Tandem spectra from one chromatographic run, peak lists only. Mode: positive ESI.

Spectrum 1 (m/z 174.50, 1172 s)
mz: 65.038 | ab: 188 / mz: 73.065 | ab: 106 / mz: 77.039 | ab: 116 / mz: 102.092 | ab: 101 / mz: 105.069 | ab: 116 / mz: 107.049 | ab: 109 / mz: 107.083 | ab: 115 / mz: 109.101 | ab: 107
mz: 118.064 | ab: 112 / mz: 121.028 | ab: 250 / mz: 135.043 | ab: 178 / mz: 135.105 | ab: 147 / mz: 149.025 | ab: 999 / mz: 150.028 | ab: 185 / mz: 151.109 | ab: 106 / mz: 158.096 | ab: 192
mz: 158.154 | ab: 684 / mz: 163.039 | ab: 168

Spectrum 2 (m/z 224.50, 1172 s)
mz: 121.027 | ab: 95 / mz: 129.071 | ab: 109 / mz: 131.088 | ab: 91 / mz: 133.098 | ab: 87 / mz: 145.101 | ab: 73 / mz: 149.023 | ab: 999 / mz: 150.027 | ab: 91 / mz: 159.064 | ab: 160
mz: 177.052 | ab: 67 / mz: 201.133 | ab: 87 / mz: 204.148 | ab: 72 / mz: 205.159 | ab: 650 / mz: 206.160 | ab: 110 / mz: 207.173 | ab: 128 / mz: 217.110 | ab: 81 / mz: 219.177 | ab: 150
mz: 220.185 | ab: 240 / mz: 222.119 | ab: 73

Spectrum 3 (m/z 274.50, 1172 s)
mz: 149.023 | ab: 999 / mz: 150.026 | ab: 194 / mz: 205.087 | ab: 67

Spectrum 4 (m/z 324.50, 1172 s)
mz: 91.054 | ab: 133 / mz: 95.084 | ab: 148 / mz: 112.895 | ab: 155 / mz: 147.081 | ab: 285 / mz: 181.087 | ab: 187 / mz: 227.202 | ab: 260 / mz: 240.267 | ab: 122 / mz: 279.234 | ab: 153
mz: 295.224 | ab: 277 / mz: 301.141 | ab: 456 / mz: 302.143 | ab: 183 / mz: 304.301 | ab: 479 / mz: 305.271 | ab: 196 / mz: 306.269 | ab: 126 / mz: 307.262 | ab: 161 / mz: 312.323 | ab: 150
mz: 317.113 | ab: 999 / mz: 318.117 | ab: 178

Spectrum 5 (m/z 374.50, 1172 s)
mz: 106.089 | ab: 199 / mz: 149.024 | ab: 689 / mz: 163.075 | ab: 218 / mz: 227.201 | ab: 472 / mz: 305.248 | ab: 212 / mz: 313.251 | ab: 231 / mz: 319.264 | ab: 257 / mz: 329.249 | ab: 310
mz: 331.264 | ab: 999 / mz: 332.269 | ab: 216 / mz: 347.259 | ab: 247 / mz: 349.275 | ab: 859 / mz: 350.274 | ab: 196 / mz: 355.070 | ab: 243 / mz: 355.287 | ab: 222 / mz: 368.318 | ab: 543
mz: 369.324 | ab: 225 / mz: 371.224 | ab: 212

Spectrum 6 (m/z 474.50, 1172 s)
mz: 341.018 | ab: 694 / mz: 341.304 | ab: 800 / mz: 399.327 | ab: 266 / mz: 401.319 | ab: 365 / mz: 421.333 | ab: 310 / mz: 427.322 | ab: 324 / mz: 429.086 | ab: 510 / mz: 429.331 | ab: 398
mz: 437.343 | ab: 324 / mz: 445.118 | ab: 611 / mz: 445.329 | ab: 460 / mz: 446.123 | ab: 456 / mz: 447.344 | ab: 550 / mz: 457.239 | ab: 847 / mz: 461.321 | ab: 415 / mz: 463.341 | ab: 632
mz: 464.311 | ab: 605 / mz: 465.358 | ab: 999

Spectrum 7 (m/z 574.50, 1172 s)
mz: 104.107 | ab: 147 / mz: 184.074 | ab: 57 / mz: 503.256 | ab: 394 / mz: 504.262 | ab: 140 / mz: 505.254 | ab: 66 / mz: 524.373 | ab: 116 / mz: 562.328 | ab: 999 / mz: 563.332 | ab: 552
mz: 564.330 | ab: 330 / mz: 565.333 | ab: 114

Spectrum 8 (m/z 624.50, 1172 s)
mz: 184.072 | ab: 219 / mz: 221.082 | ab: 128 / mz: 355.068 | ab: 531 / mz: 356.072 | ab: 147 / mz: 503.250 | ab: 187 / mz: 546.352 | ab: 172 / mz: 562.324 | ab: 999 / mz: 563.333 | ab: 284
mz: 564.323 | ab: 157 / mz: 610.183 | ab: 698 / mz: 611.183 | ab: 467 / mz: 611.362 | ab: 233 / mz: 612.178 | ab: 355 / mz: 613.181 | ab: 145 / mz: 617.448 | ab: 187 / mz: 619.465 | ab: 187
mz: 620.284 | ab: 133 / mz: 620.443 | ab: 141

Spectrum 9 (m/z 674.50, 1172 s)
mz: 184.074 | ab: 999 / mz: 429.089 | ab: 198 / mz: 431.088 | ab: 114 / mz: 562.329 | ab: 470 / mz: 563.329 | ab: 164 / mz: 651.402 | ab: 109 / mz: 652.454 | ab: 109 / mz: 653.449 | ab: 109
mz: 655.387 | ab: 317 / mz: 656.373 | ab: 107 / mz: 656.491 | ab: 131 / mz: 657.389 | ab: 124 / mz: 661.448 | ab: 293 / mz: 662.464 | ab: 154 / mz: 663.444 | ab: 205 / mz: 664.446 | ab: 137
mz: 665.425 | ab: 184 / mz: 666.462 | ab: 137

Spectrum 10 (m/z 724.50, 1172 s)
mz: 184.073 | ab: 737 / mz: 562.327 | ab: 347 / mz: 563.329 | ab: 175 / mz: 682.454 | ab: 97 / mz: 700.412 | ab: 85 / mz: 701.412 | ab: 99 / mz: 701.550 | ab: 185 / mz: 702.559 | ab: 57
mz: 703.400 | ab: 62 / mz: 703.573 | ab: 999 / mz: 704.578 | ab: 476 / mz: 705.490 | ab: 134 / mz: 705.570 | ab: 156 / mz: 706.455 | ab: 53 / mz: 713.497 | ab: 132 / mz: 714.492 | ab: 63
mz: 716.482 | ab: 53 / mz: 722.504 | ab: 778

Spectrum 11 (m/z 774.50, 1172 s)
mz: 184.073 | ab: 86 / mz: 503.258 | ab: 89 / mz: 562.332 | ab: 437 / mz: 563.331 | ab: 169 / mz: 749.514 | ab: 96 / mz: 750.528 | ab: 90 / mz: 752.514 | ab: 94 / mz: 753.440 | ab: 76
mz: 753.532 | ab: 76 / mz: 758.245 | ab: 90 / mz: 758.572 | ab: 94 / mz: 759.221 | ab: 76 / mz: 760.231 | ab: 72 / mz: 761.224 | ab: 78 / mz: 766.532 | ab: 999 / mz: 767.539 | ab: 452
mz: 768.556 | ab: 153 / mz: 769.542 | ab: 89

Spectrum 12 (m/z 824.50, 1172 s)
mz: 184.075 | ab: 131 / mz: 487.276 | ab: 87 / mz: 503.261 | ab: 125 / mz: 546.348 | ab: 178 / mz: 562.327 | ab: 999 / mz: 563.326 | ab: 305 / mz: 564.335 | ab: 107 / mz: 795.503 | ab: 84
mz: 801.400 | ab: 99 / mz: 809.412 | ab: 100 / mz: 810.556 | ab: 716 / mz: 811.557 | ab: 411 / mz: 812.564 | ab: 159 / mz: 814.551 | ab: 201 / mz: 815.682 | ab: 97 / mz: 816.565 | ab: 209
mz: 818.605 | ab: 93 / mz: 819.544 | ab: 81

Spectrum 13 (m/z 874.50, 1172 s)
mz: 503.252 | ab: 63 / mz: 546.346 | ab: 183 / mz: 562.326 | ab: 999 / mz: 563.332 | ab: 256 / mz: 564.324 | ab: 147 / mz: 602.495 | ab: 60 / mz: 627.545 | ab: 59 / mz: 664.486 | ab: 58
mz: 852.515 | ab: 74 / mz: 852.597 | ab: 74 / mz: 854.578 | ab: 224 / mz: 855.602 | ab: 101 / mz: 856.591 | ab: 99 / mz: 858.085 | ab: 63 / mz: 860.054 | ab: 74 / mz: 868.509 | ab: 67
mz: 870.515 | ab: 85 / mz: 872.538 | ab: 61

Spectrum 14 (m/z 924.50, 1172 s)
mz: 503.258 | ab: 90 / mz: 524.374 | ab: 74 / mz: 546.350 | ab: 497 / mz: 547.351 | ab: 120 / mz: 562.323 | ab: 999 / mz: 563.327 | ab: 285 / mz: 564.327 | ab: 201 / mz: 565.343 | ab: 52
mz: 627.534 | ab: 100 / mz: 826.272 | ab: 68 / mz: 902.494 | ab: 61 / mz: 906.266 | ab: 66 / mz: 906.480 | ab: 59 / mz: 907.254 | ab: 74 / mz: 917.996 | ab: 124 / mz: 920.019 | ab: 69
mz: 922.014 | ab: 72 / mz: 922.602 | ab: 66

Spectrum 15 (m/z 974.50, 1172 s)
mz: 503.264 | ab: 98 / mz: 524.377 | ab: 81 / mz: 546.357 | ab: 302 / mz: 547.357 | ab: 112 / mz: 548.372 | ab: 54 / mz: 562.329 | ab: 999 / mz: 563.333 | ab: 287 / mz: 564.332 | ab: 139
mz: 565.340 | ab: 54 / mz: 964.590 | ab: 41 / mz: 967.547 | ab: 45

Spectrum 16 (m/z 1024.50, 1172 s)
mz: 524.373 | ab: 162 / mz: 525.371 | ab: 74 / mz: 546.353 | ab: 320 / mz: 547.360 | ab: 116 / mz: 562.329 | ab: 999 / mz: 563.330 | ab: 315 / mz: 564.326 | ab: 123 / mz: 565.330 | ab: 63
mz: 1010.693 | ab: 43

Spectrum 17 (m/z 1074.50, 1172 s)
mz: 503.265 | ab: 50 / mz: 524.375 | ab: 54 / mz: 546.350 | ab: 268 / mz: 547.356 | ab: 96 / mz: 562.325 | ab: 999 / mz: 563.328 | ab: 329 / mz: 564.326 | ab: 144 / mz: 1050.748 | ab: 61
mz: 1052.694 | ab: 55 / mz: 1053.685 | ab: 59 / mz: 1057.617 | ab: 57 / mz: 1061.313 | ab: 49 / mz: 1064.887 | ab: 61 / mz: 1066.641 | ab: 51 / mz: 1068.650 | ab: 47 / mz: 1069.702 | ab: 288
mz: 1070.723 | ab: 168 / mz: 1071.719 | ab: 62

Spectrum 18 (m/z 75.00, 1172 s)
mz: 53.002 | ab: 175 / mz: 54.040 | ab: 53 / mz: 55.052 | ab: 54 / mz: 58.065 | ab: 43 / mz: 59.050 | ab: 999 / mz: 60.050 | ab: 125 / mz: 61.034 | ab: 52 / mz: 65.038 | ab: 40
mz: 69.046 | ab: 158 / mz: 70.066 | ab: 47 / mz: 72.080 | ab: 52 / mz: 73.065 | ab: 76

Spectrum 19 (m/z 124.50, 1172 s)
mz: 58.065 | ab: 560 / mz: 59.049 | ab: 495 / mz: 59.071 | ab: 198 / mz: 65.037 | ab: 774 / mz: 67.053 | ab: 127 / mz: 72.080 | ab: 222 / mz: 73.064 | ab: 298 / mz: 77.038 | ab: 140
mz: 91.054 | ab: 184 / mz: 93.035 | ab: 137 / mz: 93.055 | ab: 129 / mz: 100.073 | ab: 113 / mz: 108.078 | ab: 200 / mz: 114.088 | ab: 170 / mz: 118.085 | ab: 999 / mz: 119.093 | ab: 117
mz: 121.027 | ab: 595 / mz: 122.096 | ab: 269

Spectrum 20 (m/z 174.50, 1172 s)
mz: 65.040 | ab: 156 / mz: 73.065 | ab: 247 / mz: 105.069 | ab: 152 / mz: 121.030 | ab: 284 / mz: 130.066 | ab: 151 / mz: 131.086 | ab: 213 / mz: 133.104 | ab: 196 / mz: 135.043 | ab: 460
mz: 135.104 | ab: 166 / mz: 145.065 | ab: 195 / mz: 149.023 | ab: 999 / mz: 150.025 | ab: 248 / mz: 152.143 | ab: 153 / mz: 158.099 | ab: 192 / mz: 158.153 | ab: 932 / mz: 159.156 | ab: 143
mz: 161.104 | ab: 153 / mz: 163.120 | ab: 144

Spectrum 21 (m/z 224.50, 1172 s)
mz: 57.070 | ab: 86 / mz: 111.119 | ab: 81 / mz: 121.030 | ab: 124 / mz: 131.091 | ab: 86 / mz: 147.082 | ab: 103 / mz: 149.025 | ab: 999 / mz: 152.065 | ab: 82 / mz: 155.071 | ab: 83
mz: 159.067 | ab: 141 / mz: 177.059 | ab: 91 / mz: 177.127 | ab: 73 / mz: 203.139 | ab: 72 / mz: 205.160 | ab: 669 / mz: 206.160 | ab: 75 / mz: 214.091 | ab: 72 / mz: 217.110 | ab: 130
mz: 219.176 | ab: 166 / mz: 220.186 | ab: 224

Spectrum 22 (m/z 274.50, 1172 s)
mz: 149.024 | ab: 999 / mz: 150.026 | ab: 81 / mz: 205.086 | ab: 59

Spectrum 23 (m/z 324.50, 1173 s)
mz: 107.048 | ab: 167 / mz: 112.897 | ab: 164 / mz: 147.081 | ab: 494 / mz: 149.061 | ab: 192 / mz: 181.085 | ab: 447 / mz: 227.201 | ab: 336 / mz: 237.148 | ab: 210 / mz: 279.232 | ab: 262
mz: 284.277 | ab: 162 / mz: 295.229 | ab: 278 / mz: 301.140 | ab: 363 / mz: 304.299 | ab: 498 / mz: 305.274 | ab: 331 / mz: 307.250 | ab: 173 / mz: 313.263 | ab: 202 / mz: 317.114 | ab: 999
mz: 318.115 | ab: 349 / mz: 319.109 | ab: 181

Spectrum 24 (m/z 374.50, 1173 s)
mz: 129.053 | ab: 212 / mz: 149.022 | ab: 999 / mz: 163.074 | ab: 320 / mz: 185.080 | ab: 330 / mz: 227.199 | ab: 537 / mz: 259.155 | ab: 199 / mz: 319.269 | ab: 184 / mz: 329.247 | ab: 366
mz: 331.259 | ab: 559 / mz: 343.252 | ab: 211 / mz: 347.251 | ab: 285 / mz: 349.276 | ab: 769 / mz: 350.286 | ab: 285 / mz: 354.330 | ab: 190 / mz: 355.278 | ab: 191 / mz: 368.313 | ab: 595
mz: 371.328 | ab: 224 / mz: 372.305 | ab: 199

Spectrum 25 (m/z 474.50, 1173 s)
mz: 147.068 | ab: 359 / mz: 341.020 | ab: 922 / mz: 341.308 | ab: 831 / mz: 399.329 | ab: 420 / mz: 421.324 | ab: 346 / mz: 429.094 | ab: 467 / mz: 429.338 | ab: 405 / mz: 445.122 | ab: 842
mz: 445.332 | ab: 511 / mz: 447.346 | ab: 582 / mz: 452.375 | ab: 370 / mz: 457.237 | ab: 969 / mz: 458.244 | ab: 367 / mz: 459.278 | ab: 486 / mz: 461.329 | ab: 389 / mz: 463.338 | ab: 839
mz: 464.328 | ab: 395 / mz: 465.358 | ab: 999

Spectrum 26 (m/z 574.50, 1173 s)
mz: 104.106 | ab: 146 / mz: 184.072 | ab: 43 / mz: 503.253 | ab: 373 / mz: 504.257 | ab: 127 / mz: 505.254 | ab: 65 / mz: 524.372 | ab: 76 / mz: 550.389 | ab: 41 / mz: 562.325 | ab: 999
mz: 563.329 | ab: 606 / mz: 564.327 | ab: 333 / mz: 565.330 | ab: 93

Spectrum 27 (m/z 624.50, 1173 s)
mz: 184.070 | ab: 124 / mz: 221.081 | ab: 108 / mz: 355.068 | ab: 386 / mz: 356.071 | ab: 126 / mz: 357.066 | ab: 130 / mz: 503.245 | ab: 123 / mz: 546.350 | ab: 224 / mz: 562.324 | ab: 999
mz: 563.328 | ab: 331 / mz: 564.329 | ab: 173 / mz: 610.184 | ab: 596 / mz: 611.178 | ab: 468 / mz: 611.354 | ab: 110 / mz: 612.179 | ab: 286 / mz: 613.189 | ab: 126 / mz: 617.430 | ab: 261
mz: 618.431 | ab: 117 / mz: 620.286 | ab: 111

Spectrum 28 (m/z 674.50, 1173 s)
mz: 184.074 | ab: 999 / mz: 341.025 | ab: 122 / mz: 429.088 | ab: 273 / mz: 562.329 | ab: 562 / mz: 563.332 | ab: 148 / mz: 652.456 | ab: 208 / mz: 654.456 | ab: 165 / mz: 655.384 | ab: 381
mz: 656.387 | ab: 163 / mz: 657.382 | ab: 235 / mz: 658.448 | ab: 140 / mz: 661.450 | ab: 334 / mz: 662.447 | ab: 189 / mz: 663.429 | ab: 134 / mz: 664.446 | ab: 200 / mz: 665.427 | ab: 125
mz: 667.461 | ab: 125 / mz: 669.375 | ab: 141

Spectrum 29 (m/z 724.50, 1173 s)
mz: 184.074 | ab: 676 / mz: 562.327 | ab: 337 / mz: 563.325 | ab: 124 / mz: 564.343 | ab: 66 / mz: 682.456 | ab: 80 / mz: 700.415 | ab: 95 / mz: 701.403 | ab: 93 / mz: 701.559 | ab: 144
mz: 703.577 | ab: 999 / mz: 704.578 | ab: 514 / mz: 705.473 | ab: 97 / mz: 705.581 | ab: 128 / mz: 707.439 | ab: 56 / mz: 708.483 | ab: 68 / mz: 709.442 | ab: 79 / mz: 713.502 | ab: 128
mz: 714.514 | ab: 81 / mz: 722.510 | ab: 753

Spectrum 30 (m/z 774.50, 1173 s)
mz: 184.073 | ab: 119 / mz: 503.254 | ab: 91 / mz: 562.329 | ab: 613 / mz: 563.337 | ab: 91 / mz: 749.511 | ab: 111 / mz: 753.507 | ab: 95 / mz: 755.497 | ab: 118 / mz: 758.218 | ab: 143
mz: 759.224 | ab: 131 / mz: 760.241 | ab: 98 / mz: 761.226 | ab: 96 / mz: 764.492 | ab: 96 / mz: 766.536 | ab: 999 / mz: 767.534 | ab: 524 / mz: 768.156 | ab: 96 / mz: 768.545 | ab: 177
mz: 769.532 | ab: 85 / mz: 771.509 | ab: 107

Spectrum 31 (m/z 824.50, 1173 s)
mz: 184.073 | ab: 250 / mz: 503.245 | ab: 157 / mz: 562.328 | ab: 999 / mz: 563.326 | ab: 353 / mz: 564.328 | ab: 153 / mz: 802.590 | ab: 126 / mz: 806.569 | ab: 154 / mz: 808.524 | ab: 167
mz: 809.578 | ab: 122 / mz: 810.560 | ab: 966 / mz: 811.547 | ab: 396 / mz: 812.567 | ab: 175 / mz: 814.553 | ab: 188 / mz: 815.590 | ab: 123 / mz: 816.565 | ab: 340 / mz: 818.606 | ab: 147
mz: 819.464 | ab: 122 / mz: 820.569 | ab: 138

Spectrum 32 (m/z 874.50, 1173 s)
mz: 503.254 | ab: 157 / mz: 546.363 | ab: 119 / mz: 562.324 | ab: 999 / mz: 563.323 | ab: 378 / mz: 564.330 | ab: 136 / mz: 850.615 | ab: 134 / mz: 851.570 | ab: 100 / mz: 852.578 | ab: 97
mz: 853.511 | ab: 115 / mz: 853.610 | ab: 122 / mz: 854.577 | ab: 336 / mz: 855.590 | ab: 160 / mz: 861.602 | ab: 153 / mz: 862.086 | ab: 104 / mz: 863.547 | ab: 98 / mz: 869.547 | ab: 97
mz: 870.522 | ab: 199 / mz: 872.528 | ab: 128

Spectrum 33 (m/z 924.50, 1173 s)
mz: 503.251 | ab: 95 / mz: 546.355 | ab: 289 / mz: 547.352 | ab: 99 / mz: 562.326 | ab: 999 / mz: 563.332 | ab: 292 / mz: 564.323 | ab: 143 / mz: 565.334 | ab: 67 / mz: 627.536 | ab: 124
mz: 636.270 | ab: 81 / mz: 901.536 | ab: 68 / mz: 904.562 | ab: 81 / mz: 906.266 | ab: 84 / mz: 907.277 | ab: 68 / mz: 909.254 | ab: 87 / mz: 918.037 | ab: 88 / mz: 919.534 | ab: 78
mz: 920.010 | ab: 87 / mz: 920.569 | ab: 69

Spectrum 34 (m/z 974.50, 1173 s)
mz: 503.250 | ab: 88 / mz: 524.377 | ab: 50 / mz: 546.354 | ab: 343 / mz: 547.360 | ab: 114 / mz: 562.327 | ab: 999 / mz: 563.337 | ab: 328 / mz: 564.332 | ab: 167 / mz: 918.173 | ab: 40
mz: 951.615 | ab: 49 / mz: 964.556 | ab: 89 / mz: 965.529 | ab: 43 / mz: 968.629 | ab: 52

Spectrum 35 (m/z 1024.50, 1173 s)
mz: 503.255 | ab: 53 / mz: 524.369 | ab: 196 / mz: 546.354 | ab: 374 / mz: 547.362 | ab: 82 / mz: 562.330 | ab: 999 / mz: 563.333 | ab: 321 / mz: 564.332 | ab: 173 / mz: 1004.522 | ab: 80
mz: 1005.574 | ab: 65 / mz: 1007.689 | ab: 54 / mz: 1008.722 | ab: 47 / mz: 1009.883 | ab: 45 / mz: 1010.685 | ab: 58 / mz: 1015.500 | ab: 40 / mz: 1016.646 | ab: 51 / mz: 1017.595 | ab: 42

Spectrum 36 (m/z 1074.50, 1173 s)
mz: 503.254 | ab: 47 / mz: 524.368 | ab: 77 / mz: 546.353 | ab: 265 / mz: 547.351 | ab: 67 / mz: 562.326 | ab: 999 / mz: 563.329 | ab: 307 / mz: 564.322 | ab: 104 / mz: 1050.743 | ab: 127
mz: 1055.599 | ab: 80 / mz: 1060.652 | ab: 41 / mz: 1062.431 | ab: 44 / mz: 1062.625 | ab: 62 / mz: 1064.497 | ab: 59 / mz: 1065.668 | ab: 71 / mz: 1068.695 | ab: 50 / mz: 1069.705 | ab: 198
mz: 1070.713 | ab: 184 / mz: 1071.732 | ab: 60

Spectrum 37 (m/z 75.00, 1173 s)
mz: 51.025 | ab: 49 / mz: 53.002 | ab: 92 / mz: 53.037 | ab: 58 / mz: 55.054 | ab: 82 / mz: 58.066 | ab: 61 / mz: 59.050 | ab: 999 / mz: 60.050 | ab: 61 / mz: 61.030 | ab: 110
mz: 69.044 | ab: 209 / mz: 70.065 | ab: 77

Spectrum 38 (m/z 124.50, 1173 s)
mz: 58.064 | ab: 714 / mz: 59.048 | ab: 463 / mz: 59.073 | ab: 243 / mz: 65.037 | ab: 556 / mz: 69.034 | ab: 145 / mz: 72.079 | ab: 213 / mz: 73.064 | ab: 203 / mz: 91.056 | ab: 161
mz: 93.036 | ab: 157 / mz: 94.038 | ab: 145 / mz: 103.054 | ab: 139 / mz: 106.064 | ab: 123 / mz: 107.072 | ab: 117 / mz: 108.079 | ab: 163 / mz: 118.085 | ab: 999 / mz: 119.084 | ab: 123
mz: 121.027 | ab: 435 / mz: 122.095 | ab: 118

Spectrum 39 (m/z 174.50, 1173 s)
mz: 59.049 | ab: 159 / mz: 65.038 | ab: 252 / mz: 73.064 | ab: 205 / mz: 79.054 | ab: 122 / mz: 91.055 | ab: 176 / mz: 93.063 | ab: 164 / mz: 105.070 | ab: 188 / mz: 117.065 | ab: 177
mz: 133.069 | ab: 159 / mz: 135.043 | ab: 358 / mz: 135.111 | ab: 194 / mz: 149.023 | ab: 999 / mz: 150.030 | ab: 243 / mz: 152.140 | ab: 153 / mz: 158.095 | ab: 183 / mz: 158.155 | ab: 971
mz: 159.155 | ab: 198 / mz: 170.100 | ab: 162

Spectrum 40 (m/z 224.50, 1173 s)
mz: 69.069 | ab: 137 / mz: 81.069 | ab: 90 / mz: 119.084 | ab: 96 / mz: 121.029 | ab: 119 / mz: 129.070 | ab: 100 / mz: 145.101 | ab: 95 / mz: 149.024 | ab: 999 / mz: 159.067 | ab: 150
mz: 165.059 | ab: 92 / mz: 173.086 | ab: 82 / mz: 177.128 | ab: 97 / mz: 189.133 | ab: 91 / mz: 203.148 | ab: 92 / mz: 205.160 | ab: 703 / mz: 214.092 | ab: 107 / mz: 217.111 | ab: 116
mz: 219.178 | ab: 141 / mz: 220.183 | ab: 163

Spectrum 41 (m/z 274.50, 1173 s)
mz: 121.027 | ab: 50 / mz: 149.023 | ab: 999 / mz: 150.026 | ab: 127 / mz: 205.087 | ab: 54

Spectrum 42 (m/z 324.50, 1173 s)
mz: 147.080 | ab: 491 / mz: 149.060 | ab: 220 / mz: 151.096 | ab: 172 / mz: 181.087 | ab: 417 / mz: 199.170 | ab: 219 / mz: 227.200 | ab: 219 / mz: 237.148 | ab: 230 / mz: 279.233 | ab: 176
mz: 295.220 | ab: 256 / mz: 297.243 | ab: 187 / mz: 301.138 | ab: 675 / mz: 304.301 | ab: 455 / mz: 305.275 | ab: 369 / mz: 307.255 | ab: 223 / mz: 308.209 | ab: 195 / mz: 309.236 | ab: 173
mz: 317.113 | ab: 999 / mz: 318.121 | ab: 222

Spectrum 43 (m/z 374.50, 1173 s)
mz: 106.084 | ab: 221 / mz: 149.022 | ab: 999 / mz: 163.075 | ab: 359 / mz: 185.078 | ab: 222 / mz: 195.126 | ab: 196 / mz: 227.200 | ab: 398 / mz: 319.258 | ab: 226 / mz: 329.246 | ab: 306
mz: 331.262 | ab: 736 / mz: 343.255 | ab: 197 / mz: 347.259 | ab: 377 / mz: 349.279 | ab: 622 / mz: 351.284 | ab: 305 / mz: 353.271 | ab: 190 / mz: 355.071 | ab: 212 / mz: 355.274 | ab: 217
mz: 365.271 | ab: 284 / mz: 368.315 | ab: 528

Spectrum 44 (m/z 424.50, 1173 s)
mz: 149.027 | ab: 462 / mz: 185.119 | ab: 516 / mz: 227.204 | ab: 381 / mz: 279.232 | ab: 965 / mz: 383.308 | ab: 447 / mz: 387.325 | ab: 440 / mz: 393.323 | ab: 576 / mz: 401.271 | ab: 846
mz: 403.322 | ab: 624 / mz: 405.241 | ab: 391 / mz: 405.335 | ab: 508 / mz: 406.277 | ab: 999 / mz: 407.325 | ab: 422 / mz: 408.296 | ab: 372 / mz: 414.360 | ab: 356 / mz: 421.234 | ab: 417
mz: 421.335 | ab: 844 / mz: 422.335 | ab: 527

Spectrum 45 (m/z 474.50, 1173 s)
mz: 341.018 | ab: 908 / mz: 341.303 | ab: 748 / mz: 399.322 | ab: 439 / mz: 429.088 | ab: 638 / mz: 429.338 | ab: 466 / mz: 437.339 | ab: 453 / mz: 445.119 | ab: 892 / mz: 445.332 | ab: 653
mz: 446.119 | ab: 482 / mz: 447.343 | ab: 728 / mz: 452.370 | ab: 478 / mz: 457.236 | ab: 858 / mz: 459.270 | ab: 557 / mz: 461.324 | ab: 803 / mz: 463.334 | ab: 909 / mz: 464.328 | ab: 577
mz: 465.352 | ab: 999 / mz: 466.356 | ab: 496

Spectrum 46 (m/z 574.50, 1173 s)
mz: 104.106 | ab: 106 / mz: 184.073 | ab: 63 / mz: 503.254 | ab: 305 / mz: 504.257 | ab: 105 / mz: 505.254 | ab: 50 / mz: 524.371 | ab: 135 / mz: 525.373 | ab: 51 / mz: 550.386 | ab: 41
mz: 550.631 | ab: 43 / mz: 562.327 | ab: 999 / mz: 563.332 | ab: 478 / mz: 564.330 | ab: 250 / mz: 565.333 | ab: 74

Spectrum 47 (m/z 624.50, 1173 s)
mz: 184.073 | ab: 199 / mz: 355.070 | ab: 484 / mz: 356.074 | ab: 183 / mz: 503.254 | ab: 190 / mz: 546.357 | ab: 258 / mz: 562.328 | ab: 999 / mz: 563.335 | ab: 280 / mz: 564.336 | ab: 154
mz: 610.189 | ab: 631 / mz: 611.183 | ab: 533 / mz: 611.359 | ab: 353 / mz: 612.182 | ab: 269 / mz: 613.192 | ab: 190 / mz: 615.446 | ab: 161 / mz: 617.446 | ab: 184 / mz: 618.438 | ab: 155
mz: 619.484 | ab: 160 / mz: 620.287 | ab: 167

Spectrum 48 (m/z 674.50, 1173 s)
mz: 184.075 | ab: 999 / mz: 185.077 | ab: 80 / mz: 341.020 | ab: 98 / mz: 355.071 | ab: 86 / mz: 429.093 | ab: 134 / mz: 562.328 | ab: 391 / mz: 563.338 | ab: 94 / mz: 616.185 | ab: 85
mz: 652.470 | ab: 110 / mz: 655.388 | ab: 573 / mz: 656.382 | ab: 257 / mz: 657.383 | ab: 145 / mz: 661.445 | ab: 456 / mz: 662.454 | ab: 140 / mz: 663.436 | ab: 202 / mz: 664.450 | ab: 114
mz: 666.467 | ab: 173 / mz: 669.359 | ab: 91

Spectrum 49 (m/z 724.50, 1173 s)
mz: 133.085 | ab: 50 / mz: 184.074 | ab: 848 / mz: 562.327 | ab: 391 / mz: 563.329 | ab: 111 / mz: 564.337 | ab: 53 / mz: 682.468 | ab: 115 / mz: 700.413 | ab: 106 / mz: 701.409 | ab: 100
mz: 701.556 | ab: 190 / mz: 703.578 | ab: 999 / mz: 704.574 | ab: 543 / mz: 705.476 | ab: 135 / mz: 705.579 | ab: 144 / mz: 706.483 | ab: 77 / mz: 710.453 | ab: 73 / mz: 713.496 | ab: 206
mz: 719.532 | ab: 52 / mz: 722.505 | ab: 895

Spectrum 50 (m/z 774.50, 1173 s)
mz: 184.072 | ab: 87 / mz: 562.333 | ab: 761 / mz: 563.331 | ab: 173 / mz: 564.326 | ab: 87 / mz: 749.499 | ab: 141 / mz: 750.516 | ab: 78 / mz: 751.523 | ab: 80 / mz: 754.520 | ab: 139
mz: 755.495 | ab: 123 / mz: 757.501 | ab: 129 / mz: 758.218 | ab: 126 / mz: 759.221 | ab: 129 / mz: 759.542 | ab: 81 / mz: 760.214 | ab: 111 / mz: 766.535 | ab: 999 / mz: 767.535 | ab: 515
mz: 768.529 | ab: 282 / mz: 770.162 | ab: 99

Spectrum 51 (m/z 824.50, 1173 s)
mz: 184.074 | ab: 165 / mz: 503.248 | ab: 94 / mz: 562.323 | ab: 907 / mz: 563.332 | ab: 266 / mz: 803.498 | ab: 122 / mz: 803.624 | ab: 104 / mz: 804.535 | ab: 122 / mz: 807.686 | ab: 119
mz: 809.514 | ab: 112 / mz: 810.549 | ab: 999 / mz: 811.557 | ab: 366 / mz: 812.537 | ab: 186 / mz: 813.479 | ab: 138 / mz: 814.543 | ab: 142 / mz: 815.579 | ab: 93 / mz: 817.646 | ab: 97
mz: 818.445 | ab: 168 / mz: 822.469 | ab: 89

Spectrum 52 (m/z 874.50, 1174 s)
mz: 503.256 | ab: 102 / mz: 546.360 | ab: 149 / mz: 562.332 | ab: 999 / mz: 563.333 | ab: 327 / mz: 564.331 | ab: 141 / mz: 851.550 | ab: 92 / mz: 851.624 | ab: 105 / mz: 852.577 | ab: 141
mz: 854.582 | ab: 429 / mz: 855.614 | ab: 129 / mz: 856.580 | ab: 182 / mz: 857.492 | ab: 105 / mz: 859.546 | ab: 96 / mz: 860.595 | ab: 149 / mz: 864.355 | ab: 101 / mz: 866.570 | ab: 154
mz: 869.563 | ab: 142 / mz: 870.523 | ab: 102

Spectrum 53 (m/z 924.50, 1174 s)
mz: 503.258 | ab: 95 / mz: 546.357 | ab: 371 / mz: 547.360 | ab: 141 / mz: 562.331 | ab: 999 / mz: 563.331 | ab: 434 / mz: 564.331 | ab: 182 / mz: 636.272 | ab: 107 / mz: 692.367 | ab: 65
mz: 902.048 | ab: 64 / mz: 908.268 | ab: 85 / mz: 918.042 | ab: 175 / mz: 919.565 | ab: 110 / mz: 920.045 | ab: 75 / mz: 920.667 | ab: 71 / mz: 920.959 | ab: 92 / mz: 921.549 | ab: 82
mz: 921.637 | ab: 68 / mz: 922.012 | ab: 140

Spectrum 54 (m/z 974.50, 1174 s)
mz: 503.256 | ab: 54 / mz: 524.368 | ab: 87 / mz: 546.353 | ab: 294 / mz: 547.353 | ab: 103 / mz: 562.331 | ab: 999 / mz: 563.333 | ab: 251 / mz: 564.337 | ab: 77 / mz: 565.331 | ab: 54
mz: 694.367 | ab: 48 / mz: 951.581 | ab: 44 / mz: 952.624 | ab: 42 / mz: 955.587 | ab: 42 / mz: 963.310 | ab: 65 / mz: 963.972 | ab: 42 / mz: 964.618 | ab: 52 / mz: 965.494 | ab: 61
mz: 966.549 | ab: 42 / mz: 968.459 | ab: 56

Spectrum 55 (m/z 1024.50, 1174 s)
mz: 503.249 | ab: 65 / mz: 524.366 | ab: 188 / mz: 525.374 | ab: 45 / mz: 546.351 | ab: 344 / mz: 547.354 | ab: 104 / mz: 562.325 | ab: 999 / mz: 563.326 | ab: 322 / mz: 564.331 | ab: 134
mz: 1001.696 | ab: 48 / mz: 1010.718 | ab: 75 / mz: 1012.082 | ab: 41 / mz: 1020.622 | ab: 45

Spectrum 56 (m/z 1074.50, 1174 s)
mz: 524.374 | ab: 68 / mz: 546.349 | ab: 209 / mz: 547.351 | ab: 50 / mz: 562.326 | ab: 999 / mz: 563.329 | ab: 289 / mz: 564.329 | ab: 131 / mz: 565.332 | ab: 46 / mz: 1053.591 | ab: 72
mz: 1053.720 | ab: 54 / mz: 1056.732 | ab: 79 / mz: 1059.687 | ab: 50 / mz: 1067.987 | ab: 54 / mz: 1069.702 | ab: 86 / mz: 1070.721 | ab: 105 / mz: 1071.708 | ab: 86

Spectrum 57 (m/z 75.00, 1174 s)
mz: 53.001 | ab: 265 / mz: 53.037 | ab: 113 / mz: 54.001 | ab: 49 / mz: 58.063 | ab: 52 / mz: 59.049 | ab: 999 / mz: 60.055 | ab: 47 / mz: 60.082 | ab: 57 / mz: 61.028 | ab: 147
mz: 65.038 | ab: 43 / mz: 69.043 | ab: 224 / mz: 70.064 | ab: 62 / mz: 72.042 | ab: 45 / mz: 72.078 | ab: 102

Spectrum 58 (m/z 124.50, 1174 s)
mz: 58.065 | ab: 451 / mz: 59.049 | ab: 631 / mz: 59.072 | ab: 257 / mz: 65.038 | ab: 806 / mz: 72.080 | ab: 322 / mz: 73.066 | ab: 354 / mz: 79.055 | ab: 141 / mz: 91.055 | ab: 134
mz: 93.034 | ab: 122 / mz: 93.061 | ab: 161 / mz: 106.065 | ab: 120 / mz: 107.083 | ab: 131 / mz: 108.082 | ab: 207 / mz: 114.094 | ab: 179 / mz: 118.087 | ab: 999 / mz: 119.066 | ab: 139
mz: 121.029 | ab: 575 / mz: 122.093 | ab: 245

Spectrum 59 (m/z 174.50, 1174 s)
mz: 57.069 | ab: 136 / mz: 65.039 | ab: 128 / mz: 73.064 | ab: 263 / mz: 102.091 | ab: 127 / mz: 105.069 | ab: 155 / mz: 117.056 | ab: 156 / mz: 121.027 | ab: 139 / mz: 133.068 | ab: 141
mz: 135.043 | ab: 256 / mz: 135.107 | ab: 159 / mz: 149.024 | ab: 982 / mz: 150.027 | ab: 133 / mz: 157.083 | ab: 122 / mz: 158.097 | ab: 133 / mz: 158.155 | ab: 999 / mz: 163.042 | ab: 203
mz: 163.126 | ab: 142 / mz: 170.100 | ab: 122

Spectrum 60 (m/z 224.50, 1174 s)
mz: 91.054 | ab: 122 / mz: 121.030 | ab: 132 / mz: 129.070 | ab: 94 / mz: 133.100 | ab: 90 / mz: 141.005 | ab: 79 / mz: 145.102 | ab: 148 / mz: 149.024 | ab: 999 / mz: 159.069 | ab: 105
mz: 161.099 | ab: 107 / mz: 173.084 | ab: 119 / mz: 177.057 | ab: 106 / mz: 177.133 | ab: 116 / mz: 205.160 | ab: 578 / mz: 206.163 | ab: 113 / mz: 207.167 | ab: 156 / mz: 217.108 | ab: 115
mz: 219.177 | ab: 123 / mz: 220.183 | ab: 295

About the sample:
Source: Homo sapiens
Acquired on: TripleTOF 5600+
Method: SWATH positive mode
Clinical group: NASH with hepatocellular carcinoma
Material: serum
Data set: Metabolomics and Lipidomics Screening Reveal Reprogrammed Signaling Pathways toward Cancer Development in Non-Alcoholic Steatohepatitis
